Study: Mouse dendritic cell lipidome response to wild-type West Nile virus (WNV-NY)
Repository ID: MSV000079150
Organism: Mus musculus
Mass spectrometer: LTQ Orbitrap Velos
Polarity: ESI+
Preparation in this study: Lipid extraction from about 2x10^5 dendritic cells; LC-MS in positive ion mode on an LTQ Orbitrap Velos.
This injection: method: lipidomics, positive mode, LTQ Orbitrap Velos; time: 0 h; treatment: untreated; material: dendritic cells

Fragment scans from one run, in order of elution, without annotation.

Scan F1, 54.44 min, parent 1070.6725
347.288=21; 410.377=21; 449.386=24; 450.799=23; 722.625=24; 736.408=29; 771.750=18; 786.751=20; 789.672=29; 797.688=15; 957.942=16; 958.779=38; 988.807=18; 1013.673=37; 1014.784=100; 1035.105=31; 1036.204=22; 1054.038=47.

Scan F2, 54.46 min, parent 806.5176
152.008=6; 184.075=17; 195.038=1; 219.177=4; 241.159=4; 370.178=21; 588.347=15; 806.516=100.

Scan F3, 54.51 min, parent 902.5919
387.235=5; 547.681=3; 550.654=5; 577.650=4; 592.443=5; 603.618=100; 605.700=13; 622.416=9; 632.187=11; 664.573=9; 708.461=4; 771.113=5; 838.731=4; 844.699=5; 866.826=11; 869.781=3; 884.692=17; 885.777=25.

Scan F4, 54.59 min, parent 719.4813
184.040=42; 185.182=6; 353.333=6; 374.930=5; 509.263=4; 550.517=4; 556.533=3; 557.355=5; 576.615=5; 577.616=7; 578.657=100; 579.600=3; 655.963=3; 659.561=4; 663.604=12; 701.762=17; 702.674=6; 710.635=3.

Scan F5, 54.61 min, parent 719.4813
184.077=26; 185.071=6; 353.216=6; 438.929=3; 547.681=3; 557.412=3; 577.699=9; 578.568=100; 579.201=6; 605.720=3; 643.859=4; 652.782=4; 656.249=4; 659.539=4; 663.514=7; 689.985=4; 701.655=17; 702.672=18.

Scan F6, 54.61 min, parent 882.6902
133.998=21; 162.202=25; 184.074=81; 207.067=24; 219.176=52; 220.011=23; 225.964=23; 283.264=100; 318.178=22; 420.697=21; 467.267=41; 646.287=22; 664.367=76.

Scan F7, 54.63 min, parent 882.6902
283.281=36; 446.230=45; 468.361=46; 581.615=36; 608.544=31; 609.533=27; 622.700=26; 623.620=27; 625.216=21; 646.569=95; 664.552=100; 704.519=20; 729.425=39; 777.573=49; 784.832=20; 826.706=30; 864.827=93; 865.654=46.

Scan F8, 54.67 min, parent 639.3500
90.989=7; 97.077=12; 227.139=6; 326.059=5; 331.134=12; 345.148=16; 356.820=5; 377.098=10; 387.200=15; 394.093=10; 395.096=8; 401.214=12; 433.159=23; 526.188=11; 527.191=35; 582.250=21; 583.255=100; 586.608=5.

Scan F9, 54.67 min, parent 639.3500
331.263=2; 369.336=1; 387.274=6; 401.278=12; 433.271=18; 480.880=2; 526.320=2; 527.317=4; 567.535=1; 577.706=1; 579.669=2; 581.342=5; 582.327=24; 583.324=98; 584.466=2; 621.708=19; 622.435=100; 623.167=4.

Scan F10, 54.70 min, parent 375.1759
263.050=42; 319.113=100; 375.176=67.

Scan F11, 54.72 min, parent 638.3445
133.000=2; 138.155=2; 279.726=2; 296.118=2; 314.319=3; 357.414=2; 375.678=2; 393.091=9; 394.091=7; 479.738=2; 509.169=4; 525.184=11; 526.189=21; 581.250=13; 582.252=100.

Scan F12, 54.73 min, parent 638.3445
526.299=4; 581.332=13; 582.323=100; 583.327=2; 621.308=93.

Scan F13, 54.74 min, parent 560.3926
139.908=5; 247.133=5; 248.229=6; 319.104=7; 366.051=4; 416.397=8; 417.396=19; 430.409=7; 431.411=15; 508.466=7; 525.493=34; 526.473=34; 543.503=100.

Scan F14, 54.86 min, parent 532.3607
319.113=12; 375.176=100; 431.239=34; 487.302=5.

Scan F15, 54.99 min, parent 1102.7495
404.425=24; 473.960=27; 514.301=36; 518.434=33; 657.594=29; 666.695=35; 670.411=41; 754.528=30; 809.610=38; 843.918=25; 866.697=40; 991.789=32; 1004.792=35; 1024.846=36; 1043.479=48; 1058.645=27; 1084.519=87; 1085.371=100.

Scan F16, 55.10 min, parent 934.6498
527.536=7; 619.371=4; 635.884=3; 637.355=6; 639.605=4; 655.554=4; 661.797=3; 663.747=7; 693.336=34; 731.439=22; 749.426=100; 787.650=17; 805.444=22; 822.737=3; 843.648=9; 899.734=11; 917.015=4; 917.782=5.

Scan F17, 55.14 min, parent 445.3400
95.087=10; 97.102=13; 105.035=9; 107.086=3; 109.102=7; 121.102=4; 123.118=5; 137.133=2; 139.150=3; 145.175=3; 149.025=100; 149.047=4; 167.035=4; 359.031=9; 388.121=7; 389.123=10; 408.291=2; 417.406=3.

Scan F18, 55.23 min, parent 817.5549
149.185=2; 163.113=12; 179.108=4; 184.075=39; 195.038=8; 198.818=2; 219.176=100; 258.927=2; 305.289=3; 336.194=11; 354.205=3; 469.723=3; 498.304=3; 816.039=2.

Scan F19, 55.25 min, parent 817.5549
203.154=5; 219.092=69; 526.318=11; 576.263=59; 582.398=4; 631.618=15; 632.348=100; 676.651=5; 687.704=9; 688.386=72; 743.864=5; 744.588=28; 761.492=5; 772.609=35; 782.803=5; 798.777=5; 799.866=12; 800.689=16.

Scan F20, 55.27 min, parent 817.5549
203.172=5; 219.134=73; 505.193=5; 526.219=12; 554.434=6; 576.333=77; 631.476=13; 632.451=100; 687.669=7; 688.444=62; 743.836=8; 744.509=40; 757.636=6; 761.606=7; 772.660=34; 782.761=8; 799.859=11; 800.747=18.

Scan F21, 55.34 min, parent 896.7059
283.216=17; 314.194=16; 355.280=17; 426.702=16; 448.369=19; 452.540=60; 509.281=20; 601.940=22; 615.278=38; 632.589=15; 634.890=17; 811.641=38; 820.711=18; 837.764=30; 842.864=19; 861.682=15; 878.715=100; 879.783=70.

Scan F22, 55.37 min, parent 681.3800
184.055=8; 185.232=4; 369.298=5; 433.189=4; 511.273=5; 565.697=4; 583.262=21; 586.343=4; 621.513=10; 622.365=46; 625.381=7; 627.132=3; 628.374=9; 639.331=100; 640.214=5; 646.395=21; 663.689=13; 664.736=8.

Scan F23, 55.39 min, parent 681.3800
184.157=6; 397.328=5; 583.363=31; 616.388=11; 618.634=5; 621.289=6; 622.386=39; 623.371=3; 625.374=15; 627.107=6; 628.331=5; 636.618=5; 639.370=100; 645.448=4; 646.314=13; 663.740=26; 664.778=9; 672.911=7.

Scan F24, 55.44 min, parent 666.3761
213.166=1; 215.145=3; 223.054=3; 241.198=1; 243.177=1; 271.208=7; 279.117=9; 335.180=11; 433.158=4; 453.128=7; 509.190=40; 565.253=15; 621.316=100.

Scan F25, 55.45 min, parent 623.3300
147.118=4; 148.122=2; 189.166=2; 239.048=1; 245.000=3; 246.003=1; 295.113=2; 296.115=1; 377.095=2; 378.098=2; 379.100=1; 416.188=1; 433.159=15; 434.162=27; 435.164=11; 510.190=1; 566.258=1; 623.323=100.

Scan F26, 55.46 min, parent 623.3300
271.239=2; 272.261=3; 335.242=2; 336.196=3; 337.294=2; 361.139=16; 378.134=2; 387.181=2; 417.177=100; 433.223=11; 434.223=17; 435.205=5; 454.163=2; 509.223=2; 510.286=7; 511.265=10; 566.373=12; 567.355=28.

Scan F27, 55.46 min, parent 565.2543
215.146=24; 219.177=100; 220.180=79; 223.054=37; 260.167=23; 261.171=22; 271.208=30; 279.118=37; 281.298=22; 282.282=76; 299.309=41; 309.330=21; 310.314=76; 327.341=39; 347.183=22; 453.129=25; 509.191=55; 565.255=49.

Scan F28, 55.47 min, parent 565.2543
219.240=4; 260.238=5; 261.186=6; 271.222=9; 279.118=5; 281.329=24; 282.342=6; 299.341=8; 309.375=26; 310.336=4; 327.378=7; 335.192=17; 346.210=39; 347.228=46; 453.177=8; 493.509=6; 509.255=100; 547.677=9.

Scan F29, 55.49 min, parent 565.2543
219.232=5; 220.145=4; 260.141=6; 261.142=7; 271.219=10; 279.173=5; 281.287=24; 299.301=8; 309.327=32; 310.354=5; 327.310=8; 335.164=18; 346.173=44; 347.170=56; 453.154=8; 493.507=6; 509.243=100; 547.672=10.

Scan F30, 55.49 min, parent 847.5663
97.066=8; 149.097=2; 163.113=5; 203.145=1; 205.161=21; 219.176=100; 233.156=2; 334.180=8; 552.349=13; 770.517=6.

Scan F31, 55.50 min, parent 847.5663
203.073=1; 219.125=13; 468.246=3; 524.278=4; 552.380=72; 553.258=2; 574.324=3; 580.295=4; 630.452=1; 634.481=1; 686.567=1; 742.623=2; 770.544=100; 771.226=5; 784.621=1; 798.445=8; 812.567=5.

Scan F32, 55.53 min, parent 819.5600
184.077=11; 219.047=15; 220.193=13; 576.373=28; 577.374=74; 578.292=70; 602.447=12; 632.673=16; 633.441=40; 634.320=61; 689.466=18; 690.392=77; 746.570=15; 759.841=9; 763.548=12; 774.439=100; 784.769=9; 801.607=18.

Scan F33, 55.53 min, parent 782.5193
184.075=26; 219.177=100; 234.188=1; 260.167=49; 303.174=24; 346.180=32; 564.349=2.

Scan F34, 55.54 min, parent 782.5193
184.094=4; 219.160=4; 244.157=2; 260.203=46; 303.225=10; 346.186=46; 346.801=2; 562.897=1; 564.370=100; 564.986=4; 723.606=2.

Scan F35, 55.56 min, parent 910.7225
227.282=23; 283.259=46; 311.359=63; 464.031=20; 474.327=20; 559.397=26; 650.645=100; 655.578=22; 692.592=27; 738.951=19; 810.888=39; 826.302=20; 836.909=42; 840.737=24; 847.727=38; 854.669=22; 876.937=24; 893.038=30.

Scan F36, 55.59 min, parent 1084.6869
311.376=22; 415.381=32; 489.919=29; 543.362=37; 575.612=20; 668.556=23; 696.277=36; 723.542=25; 753.688=40; 767.611=40; 780.420=22; 797.204=31; 877.858=33; 956.073=42; 1026.970=21; 1028.917=66; 1066.836=54; 1067.817=100.

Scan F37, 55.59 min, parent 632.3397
95.086=2; 98.099=2; 129.855=2; 156.140=17; 169.021=2; 174.151=100; 175.155=9; 262.975=2; 264.269=3; 279.903=2; 325.314=16; 326.315=3; 347.291=3; 365.130=2; 440.415=51; 441.417=14; 497.543=2; 538.369=2.

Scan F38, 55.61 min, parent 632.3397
163.062=16; 174.102=32; 264.320=4; 325.319=3; 347.294=16; 427.354=5; 440.422=100; 441.461=32; 503.589=4; 520.259=7; 555.466=3; 569.578=4; 573.494=3; 575.009=3; 576.370=37; 613.648=15; 614.610=21; 615.589=7.

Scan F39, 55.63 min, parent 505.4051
193.109=5; 277.175=8; 281.715=17; 283.089=7; 299.239=11; 319.302=6; 340.972=7; 345.363=6; 415.309=8; 433.520=18; 449.337=8; 459.469=14; 469.487=15; 486.367=18; 487.413=76; 488.348=100; 489.196=27; 505.398=93.

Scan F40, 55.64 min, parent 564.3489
219.176=100; 260.167=27; 346.180=27.

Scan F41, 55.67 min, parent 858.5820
195.134=47; 219.177=23; 311.330=40; 587.656=27; 603.643=22; 614.798=25; 620.152=25; 673.601=31; 693.440=21; 798.649=26; 799.675=65; 801.640=27; 802.599=100; 816.700=19; 823.265=42; 823.912=45; 840.670=63; 841.672=66.

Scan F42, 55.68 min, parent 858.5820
184.174=13; 195.034=30; 482.284=9; 585.232=12; 603.846=17; 609.510=10; 640.488=21; 674.014=12; 793.318=14; 798.595=23; 799.818=26; 800.700=32; 801.583=17; 802.552=100; 823.557=25; 839.647=28; 840.822=34; 841.728=32.

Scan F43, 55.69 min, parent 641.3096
195.016=17; 267.246=53; 283.288=9; 340.028=17; 361.270=1; 371.165=2; 434.300=3; 435.267=2; 564.460=1; 569.533=2; 583.533=2; 584.436=3; 585.468=4; 605.733=3; 606.552=1; 622.946=8; 624.239=100; 625.085=2.

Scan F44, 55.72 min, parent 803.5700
124.951=5; 184.075=27; 187.140=7; 214.215=6; 219.176=100; 220.180=72; 221.182=15; 304.366=6; 390.248=5; 503.574=5; 747.467=6.

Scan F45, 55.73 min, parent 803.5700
203.205=9; 204.129=6; 219.196=100; 220.190=77; 221.165=19; 504.078=2; 560.422=2; 561.407=5; 562.420=3; 617.866=3; 674.450=2; 728.767=1; 729.805=4; 730.555=10; 747.560=2; 784.201=3; 785.674=16; 786.581=45.

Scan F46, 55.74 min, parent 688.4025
184.160=55; 325.335=16; 357.227=17; 378.413=16; 407.297=15; 431.307=64; 432.243=21; 433.165=31; 516.364=19; 547.629=85; 590.461=16; 606.761=19; 607.704=18; 630.674=16; 632.463=36; 671.026=55; 671.703=100; 679.554=29.

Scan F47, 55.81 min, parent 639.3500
104.977=3; 225.861=3; 331.135=18; 369.191=4; 377.095=5; 387.197=15; 393.097=6; 394.096=4; 395.097=5; 414.383=4; 433.159=22; 526.189=7; 527.192=25; 533.133=4; 564.567=4; 578.992=3; 582.255=20; 583.255=100.

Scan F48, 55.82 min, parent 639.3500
299.315=2; 311.230=1; 331.155=4; 339.304=2; 387.241=8; 433.227=16; 526.067=2; 527.213=3; 566.510=1; 567.483=2; 581.323=3; 582.387=18; 583.287=100; 584.495=2; 592.809=1; 594.749=2; 604.448=1; 622.211=63.

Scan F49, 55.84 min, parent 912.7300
227.200=100; 255.178=93; 283.088=18; 387.278=14; 453.378=21; 484.491=14; 619.313=14; 637.338=18; 652.519=28; 653.784=18; 655.548=14; 763.126=19; 770.592=14; 849.618=21; 868.778=13; 882.747=15; 894.470=16; 895.807=17.

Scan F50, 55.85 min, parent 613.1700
178.045=3; 311.302=5; 322.375=3; 369.375=3; 384.684=3; 443.179=8; 444.185=29; 445.188=22; 499.244=15; 500.248=93; 501.250=100; 530.543=3; 557.313=8; 588.262=3.

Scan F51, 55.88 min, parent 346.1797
161.152=4; 217.241=14; 260.205=100; 261.167=2; 276.306=1; 304.305=1.

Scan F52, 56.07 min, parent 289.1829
98.134=52; 98.973=51; 106.088=67; 149.132=100; 163.150=72; 174.918=80; 192.793=61; 193.844=72; 212.750=57; 275.109=71.

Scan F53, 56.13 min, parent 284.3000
102.132=7; 111.095=3; 153.200=7; 157.095=3; 158.149=6; 168.163=3; 170.170=3; 177.962=4; 186.161=4; 228.194=10; 239.041=3; 247.214=7; 248.309=22; 249.242=60; 256.250=10; 266.270=56; 267.240=100; 268.005=5.

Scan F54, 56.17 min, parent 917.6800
309.348=15; 458.047=11; 469.420=55; 470.420=100; 471.341=42; 559.516=9; 565.244=8; 635.776=10; 640.469=12; 773.868=10; 805.512=8; 857.362=9; 859.754=10; 861.722=16; 862.800=9; 882.115=9; 899.582=70; 900.924=23.

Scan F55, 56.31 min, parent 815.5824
116.969=17; 184.075=100; 185.078=9; 194.120=2; 195.038=53; 219.039=3; 219.176=61; 220.100=2; 233.192=11; 306.113=6; 378.205=2; 379.200=3; 401.127=2; 447.336=2; 545.244=17; 563.255=13; 597.378=4; 621.351=6.

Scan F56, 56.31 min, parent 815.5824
184.005=11; 194.987=19; 203.156=7; 219.114=100; 233.162=26; 362.239=9; 524.205=17; 545.358=8; 563.299=6; 596.504=8; 597.452=10; 609.323=11; 621.361=12; 630.400=10; 742.521=21; 797.037=6; 797.960=12; 798.591=20.

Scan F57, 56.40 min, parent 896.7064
246.076=20; 311.348=39; 418.055=21; 460.407=20; 565.837=20; 602.133=24; 608.558=30; 622.757=20; 654.569=26; 676.478=19; 678.553=81; 742.885=20; 798.556=19; 808.290=30; 840.573=77; 861.969=22; 878.696=100; 879.660=67.

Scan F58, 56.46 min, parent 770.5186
184.075=13; 185.079=1; 205.161=3; 206.117=1; 219.176=4; 334.180=6; 552.349=20; 629.555=2; 770.518=100.

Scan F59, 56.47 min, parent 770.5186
184.024=6; 184.979=1; 219.153=4; 334.206=19; 473.513=1; 552.420=100; 553.517=6; 627.720=1; 628.654=2; 629.635=38; 630.591=1; 713.422=2; 714.548=2; 753.662=1.

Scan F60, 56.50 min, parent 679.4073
184.075=100; 185.079=12; 215.819=5; 220.942=6; 232.292=6; 237.191=6; 255.988=6; 352.004=6; 354.913=6; 541.640=6; 558.162=6; 598.812=6; 621.355=65; 625.993=6; 652.968=6.
